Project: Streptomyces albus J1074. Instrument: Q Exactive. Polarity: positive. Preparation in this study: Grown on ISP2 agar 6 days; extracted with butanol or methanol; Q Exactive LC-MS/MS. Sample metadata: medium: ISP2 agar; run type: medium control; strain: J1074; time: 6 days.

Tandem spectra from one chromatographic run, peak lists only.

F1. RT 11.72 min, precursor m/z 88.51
• (86.0069) 1.000

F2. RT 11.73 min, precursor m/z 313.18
• (84.9602) 0.227
• (174.9001) 0.219
• (192.9111) 0.313
• (202.8932) 0.234
• (210.9210) 0.125
• (220.9056) 0.484
• (230.8892) 0.321
• (238.9158) 0.161
• (248.9006) 1.000
• (266.9113) 0.337

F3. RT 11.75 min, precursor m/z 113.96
• (86.9020) 0.025
• (90.9482) 0.391
• (113.9639) 1.000

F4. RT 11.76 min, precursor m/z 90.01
• (87.0044) 1.000
• (88.0046) 0.121

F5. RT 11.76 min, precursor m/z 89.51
• (87.0045) 1.000

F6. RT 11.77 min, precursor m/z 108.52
• (85.0074) 0.091
• (86.0069) 1.000
• (88.9528) 0.033
• (95.0121) 0.066

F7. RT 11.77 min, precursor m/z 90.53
• (84.9462) 0.119
• (87.0046) 0.141
• (88.0047) 1.000

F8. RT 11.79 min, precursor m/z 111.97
• (88.0048) 0.065
• (88.9529) 0.250
• (89.0025) 1.000
• (97.0099) 0.032
• (98.0076) 0.401
• (111.9687) 0.354

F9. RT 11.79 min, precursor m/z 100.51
• (89.0025) 1.000
• (98.0077) 0.421

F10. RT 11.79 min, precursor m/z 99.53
• (87.0046) 0.091
• (88.0047) 1.000
• (97.0100) 0.322

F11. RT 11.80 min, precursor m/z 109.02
• (86.0069) 1.000
• (95.0121) 0.064

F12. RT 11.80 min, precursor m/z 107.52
• (85.0074) 1.000
• (87.0046) 0.098
• (91.0545) 0.091
• (94.0125) 0.095
